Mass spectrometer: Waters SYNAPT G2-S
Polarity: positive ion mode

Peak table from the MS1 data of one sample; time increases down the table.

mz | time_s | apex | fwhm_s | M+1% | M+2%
269.1498 | 619 | 4.5e2 | 17 | - | -
200.1275 | 619 | 4.5e2 | 33 | - | -
159.1134 | 619 | 4.3e2 | 52 | - | -
217.9976 | 619 | 4.2e2 | 21 | - | -
105.9541 | 619 | 3.7e2 | 43 | - | -
254.1383 | 619 | 3.5e2 | 28 | - | -
179.1166 | 619 | 2.7e2 | 41 | - | -
160.9013 | 623 | 9.9e2 | 24 | - | -
240.2657 | 623 | 5.1e2 | 32 | - | -
429.2442 | 623 | 5.1e2 | 73 | - | -
195.1120 | 623 | 4.9e2 | 117 | - | -
184.0920 | 623 | 4.8e2 | 70 | - | -
173.0923 | 623 | 3.9e2 | 24 | - | -
266.1594 | 623 | 3.2e2 | 28 | - | -
200.0406 | 627 | 8.9e2 | 32 | - | -
751.2243 | 627 | 7.8e2 | 57 | - | -
359.2395 | 627 | 5.4e2 | 25 | - | -
215.1257 | 627 | 4.6e2 | 53 | - | -
173.0790 | 632 | 8.5e2 | 28 | - | -
379.1923 | 632 | 6.1e2 | 81 | - | -
486.4993 | 632 | 6.0e2 | 28 | - | -
195.1855 | 632 | 5.4e2 | 174 | - | -
467.2453 | 632 | 4.7e2 | 37 | - | -
710.2056 | 632 | 4.2e2 | 68 | - | -
393.2092 | 632 | 3.8e2 | 28 | - | -
356.9123 | 635 | 1.3e3 | 15 | - | -
290.8833 | 635 | 1.1e3 | 44 | - | -
164.9296 | 635 | 1.1e3 | 15 | - | -
422.8845 | 635 | 1.0e3 | 20 | 58 | -
396.8468 | 635 | 1.0e3 | 24 | - | -
331.2083 | 635 | 9.6e2 | 73 | - | -
592.7996 | 635 | 9.5e2 | 20 | - | -
144.1027 | 635 | 6.5e2 | 68 | - | -
398.8386 | 635 | 6.3e2 | 17 | - | -
462.8201 | 635 | 5.8e2 | 33 | - | -
211.9133 | 635 | 3.8e2 | 40 | - | -
209.9144 | 635 | 3.0e2 | 24 | - | -
504.1071 | 635 | 2.9e2 | 73 | - | -
305.1571 | 639 | 1.0e3 | 48 | - | -
462.8760 | 639 | 6.6e2 | 17 | - | -
801.2474 | 639 | 5.0e2 | 45 | - | -
359.2344 | 639 | 4.7e2 | 45 | - | -
337.1037 | 639 | 4.6e2 | 48 | - | -
343.0147 | 639 | 3.4e2 | 90 | - | -
335.1255 | 643 | 1.0e3 | 37 | - | -
261.0355 | 643 | 8.1e2 | 25 | - | -
423.0628 | 643 | 8.0e2 | 20 | - | -
349.1826 | 643 | 6.9e2 | 25 | - | -
300.2018 | 643 | 5.4e2 | 33 | - | -
292.9591 | 643 | 5.3e2 | 15 | - | -
261.1111 | 643 | 4.2e2 | 32 | - | -
275.1093 | 643 | 4.1e2 | 52 | - | -
206.1383 | 643 | 3.8e2 | 90 | - | -
367.1969 | 643 | 3.7e2 | 48 | - | -
225.0348 | 643 | 3.4e2 | 17 | - | -
139.1236 | 643 | 2.8e2 | 33 | - | -
358.0684 | 643 | 2.4e2 | 52 | - | -
206.0393 | 647 | 9.3e2 | 20 | - | -
722.5046 | 647 | 9.0e2 | 88 | - | -
283.0188 | 647 | 8.3e2 | 17 | - | -
612.1694 | 647 | 6.8e2 | 28 | - | -
800.2538 | 647 | 4.5e2 | 57 | - | -
147.1133 | 647 | 3.3e2 | 20 | - | -
204.9127 | 652 | 1.2e3 | 17 | - | -
203.0530 | 652 | 1.2e3 | 20 | - | -
229.1181 | 652 | 6.8e2 | 37 | - | -
335.1217 | 652 | 6.1e2 | 25 | - | -
538.1611 | 652 | 4.7e2 | 24 | - | -
248.1627 | 652 | 4.4e2 | 121 | - | -
271.1515 | 652 | 4.3e2 | 40 | - | -
179.0361 | 652 | 4.1e2 | 32 | - | -
122.9808 | 652 | 3.9e2 | 37 | - | -
285.3350 | 652 | 3.6e2 | 57 | - | -
209.2022 | 652 | 3.5e2 | 81 | - | -
125.1078 | 652 | 2.4e2 | 53 | - | -
195.1142 | 655 | 5.4e2 | 141 | - | -
206.6534 | 655 | 4.8e2 | 120 | - | -
248.1603 | 655 | 4.2e2 | 48 | - | -
826.9316 | 655 | 4.0e2 | 17 | - | -
293.1361 | 655 | 3.9e2 | 28 | - | -
126.0556 | 655 | 3.9e2 | 37 | - | -
242.2836 | 655 | 3.4e2 | 28 | - | -
206.1182 | 660 | 6.6e2 | 150 | - | -
250.1282 | 660 | 5.0e2 | 37 | - | -
111.0918 | 660 | 4.9e2 | 154 | - | -
237.1602 | 660 | 4.6e2 | 121 | - | -
209.1667 | 663 | 9.5e2 | 15 | - | -
354.1743 | 663 | 4.9e2 | 20 | - | -
818.4564 | 663 | 2.8e2 | 24 | - | -
134.1176 | 667 | 1.1e3 | 266 | - | -
226.1436 | 667 | 9.6e2 | 165 | - | -
310.1482 | 667 | 6.8e2 | 41 | - | -
214.2526 | 667 | 4.6e2 | 206 | - | -
327.0768 | 667 | 4.2e2 | 116 | - | -
238.1798 | 667 | 3.9e2 | 110 | - | -
332.1839 | 667 | 3.8e2 | 37 | - | -
286.3112 | 667 | 3.7e2 | 35 | - | -
176.1049 | 667 | 3.0e2 | 36 | - | -
239.1777 | 667 | 2.9e2 | 63 | - | -
489.0524 | 667 | 2.5e2 | 20 | - | -
